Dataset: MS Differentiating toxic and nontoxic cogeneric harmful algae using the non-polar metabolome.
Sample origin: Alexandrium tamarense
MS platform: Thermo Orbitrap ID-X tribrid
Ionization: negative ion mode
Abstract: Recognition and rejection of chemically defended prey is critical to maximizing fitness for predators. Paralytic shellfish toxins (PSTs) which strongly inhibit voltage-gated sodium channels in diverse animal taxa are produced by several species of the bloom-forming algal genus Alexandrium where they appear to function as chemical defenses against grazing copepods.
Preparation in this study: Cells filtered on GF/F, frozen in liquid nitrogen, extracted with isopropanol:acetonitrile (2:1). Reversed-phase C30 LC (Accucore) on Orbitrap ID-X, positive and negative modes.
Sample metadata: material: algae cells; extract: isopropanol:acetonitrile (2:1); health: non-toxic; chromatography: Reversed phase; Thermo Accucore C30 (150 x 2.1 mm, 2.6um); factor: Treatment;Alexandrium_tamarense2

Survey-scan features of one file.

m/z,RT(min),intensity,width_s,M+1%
433.237,1.06,4.3e5,12,-
613.359,1.06,4.3e5,30,-
629.354,1.06,4.0e5,14,-
437.201,1.06,4.0e5,10,-
451.271,1.06,3.8e5,24,-
227.165,1.06,3.6e5,9,-
372.247,1.06,3.5e5,14,-
512.296,1.06,2.9e5,15,-
403.226,1.06,2.7e5,10,-
393.228,1.06,2.6e5,10,-
570.336,1.06,2.1e5,19,-
439.270,1.07,1.3e6,18,-
487.292,1.07,7.6e5,17,-
643.370,1.07,3.9e5,17,-
428.274,1.07,3.8e5,20,-
484.300,1.07,3.7e5,11,-
625.359,1.07,3.4e5,28,-
528.327,1.07,2.7e5,17,-
316.221,1.07,2.1e5,6,-
558.336,1.07,1.7e5,12,-
489.308,1.07,1.6e5,12,-
481.281,1.08,6.6e5,18,-
642.290,1.08,5.3e5,7,-
657.385,1.08,3.3e5,11,-
472.300,1.08,2.9e5,26,-
741.407,1.08,2.4e5,3,-
402.258,1.08,2.0e5,7,-
616.342,1.08,1.6e5,4,-
295.192,1.09,6.7e5,9,-
587.343,1.09,4.2e5,17,-
514.311,1.09,3.1e5,16,-
454.290,1.09,2.9e5,15,-
655.336,1.09,2.2e5,6,-
713.412,1.09,2.1e5,36,-
354.236,1.10,6.0e5,13,-
611.343,1.10,4.2e5,18,33
373.259,1.10,3.7e5,13,-
707.343,1.10,2.1e5,12,-
455.229,1.10,2.0e5,3,-
295.137,1.10,2.0e5,6,-
516.291,1.10,1.9e5,8,-
315.218,1.11,9.8e5,11,-
293.176,1.11,7.5e5,8,-
409.260,1.11,7.2e5,19,-
359.244,1.11,5.2e5,12,-
470.285,1.11,3.6e5,17,-
557.242,1.11,2.6e5,10,-
681.385,1.11,2.3e5,13,-
667.370,1.11,2.2e5,9,-
586.331,1.11,2.1e5,10,-
689.339,1.11,1.9e5,5,-
494.321,1.11,1.9e5,4,-
1113.708,1.12,1.3e6,25,65
497.313,1.12,8.8e5,38,-
284.195,1.12,7.3e5,9,-
569.333,1.12,6.3e5,29,-
539.324,1.12,5.5e5,33,-
309.153,1.12,4.7e5,15,-
283.138,1.12,3.3e5,10,-
253.181,1.12,2.5e5,17,-
711.396,1.12,2.0e5,11,-
533.290,1.12,1.8e5,6,-
429.286,1.12,5.1e5,29,-
509.313,1.12,4.9e5,32,-
442.290,1.12,4.3e5,29,-
365.233,1.12,4.0e5,17,-
568.320,1.12,1.7e5,4,-
423.275,1.13,6.2e5,25,-
1067.702,1.13,5.4e5,17,69
541.340,1.13,5.2e5,47,-
461.268,1.13,1.9e5,3,-
377.210,1.13,1.8e5,8,-
174.829,1.14,5.9e5,28,-
479.302,1.14,2.6e5,38,-
631.369,1.14,2.1e5,6,-
471.297,1.15,1.0e6,29,-
527.324,1.15,6.8e5,34,-
565.338,1.15,2.4e5,9,-
677.281,1.15,2.1e5,9,-
615.375,1.15,2.1e5,15,-
441.159,1.15,2.0e5,7,-
600.347,1.15,2.0e5,19,-
583.348,1.16,5.3e5,31,-
553.340,1.16,4.7e5,46,-
1123.649,1.16,2.4e5,6,-
687.396,1.16,1.7e5,20,-
453.286,1.17,1.1e6,21,-
483.297,1.17,9.3e5,31,-
368.252,1.17,6.9e5,13,-
361.178,1.17,2.9e5,7,-
615.284,1.17,1.7e5,12,-
241.181,1.18,2.6e5,10,-
424.279,1.18,2.2e5,14,-
356.252,1.19,6.8e5,19,-
571.348,1.19,4.4e5,34,-
473.313,1.19,3.3e5,31,-
242.083,1.19,2.4e5,7,-
585.273,1.19,1.7e5,23,-
309.207,1.20,4.0e5,29,-
431.184,1.20,3.8e5,8,-
300.226,1.20,2.9e5,12,-
687.310,1.20,2.3e5,7,-
379.249,1.21,3.1e5,19,-
412.279,1.22,3.2e5,35,-
483.261,1.22,2.4e5,4,-
717.334,1.23,1.0e6,8,36
400.279,1.23,5.8e5,23,-
1127.724,1.23,3.7e5,6,61
255.197,1.24,1.3e6,10,-
384.124,1.24,1.9e5,10,-
498.316,1.25,2.9e5,27,-
468.305,1.25,2.0e5,40,-
502.339,1.25,1.9e5,7,-
256.200,1.26,2.3e5,9,-
1101.708,1.26,2.0e5,5,-
289.181,1.26,1.9e5,15,-
673.344,1.26,1.8e5,7,-
1155.622,1.27,1.4e6,8,62
1166.654,1.27,6.0e5,7,50
426.294,1.27,4.3e5,40,-
542.343,1.27,2.1e5,22,-
257.213,1.27,1.7e5,6,-
525.217,1.27,1.7e5,8,-
329.233,1.28,9.4e5,13,26
208.098,1.28,8.1e5,7,-
1417.804,1.28,1.9e5,4,-
174.827,1.29,3.6e5,18,-
263.129,1.29,2.1e5,9,-
413.291,1.30,1.2e6,31,26
1165.650,1.30,9.8e5,7,-
437.291,1.30,5.5e5,39,-
396.161,1.30,1.8e5,5,-
172.830,1.31,1.3e6,30,-
562.956,1.31,5.2e5,8,-
382.268,1.31,5.0e5,20,-
413.164,1.32,2.4e5,10,-
441.250,1.32,1.9e5,14,-
215.165,1.33,5.4e5,8,-
416.274,1.33,2.4e5,24,-
609.364,1.33,2.4e5,44,-
709.321,1.33,1.8e5,8,-
359.222,1.33,1.6e5,15,-
323.223,1.34,1.2e6,10,21
667.425,1.34,3.1e5,8,32
753.462,1.34,1.6e5,7,-
387.275,1.35,5.9e5,15,-
529.339,1.35,4.1e5,51,-
554.333,1.35,2.1e5,9,-
415.270,1.35,1.1e6,29,-
467.302,1.35,7.0e5,39,-
527.254,1.35,4.4e5,9,36
315.254,1.35,2.9e5,10,-
271.228,1.35,2.3e5,19,-
299.160,1.35,2.0e5,4,-
516.327,1.35,1.8e5,13,-
625.414,1.35,1.8e5,6,-
269.213,1.36,5.8e5,8,-
173.436,1.36,1.9e5,5,-
481.318,1.37,7.9e5,31,-
456.305,1.37,3.9e5,33,-
500.332,1.37,2.9e5,15,-
557.287,1.37,2.4e5,7,-
391.216,1.37,2.2e5,8,-
411.275,1.38,1.1e6,40,-
485.313,1.38,9.4e5,35,-
329.270,1.38,4.6e5,14,-
396.284,1.38,4.0e5,23,-
249.150,1.38,2.8e5,6,-
393.265,1.38,2.4e5,11,-
643.315,1.38,2.2e5,7,-
568.357,1.38,2.0e5,8,-
543.355,1.39,3.3e5,54,27
536.345,1.39,3.0e5,8,-
545.254,1.39,2.4e5,6,-
641.300,1.40,1.8e5,20,-
455.302,1.41,1.2e6,43,-
833.403,1.41,6.2e5,8,41
463.271,1.41,5.6e5,12,24
401.291,1.41,5.3e5,12,23
391.216,1.41,3.5e5,2,-
482.321,1.41,2.1e5,41,-
487.328,1.41,2.0e5,31,-
573.364,1.41,2.0e5,35,-
599.289,1.41,1.9e5,24,-
357.264,1.42,8.4e5,17,24
337.238,1.42,7.5e5,10,21
451.307,1.42,4.3e5,38,-
1127.724,1.42,4.0e5,6,53
671.401,1.42,2.0e5,36,-
312.226,1.43,5.8e5,16,-
293.213,1.43,5.7e5,7,-
277.145,1.43,3.6e5,8,-
323.169,1.43,3.1e5,13,-
486.316,1.43,2.8e5,33,-
612.383,1.44,1.7e5,35,-
479.266,1.45,1.2e6,14,38
415.307,1.46,2.9e5,28,-
821.452,1.46,1.8e5,4,54
767.478,1.46,1.6e5,13,-
172.832,1.47,6.4e5,31,-
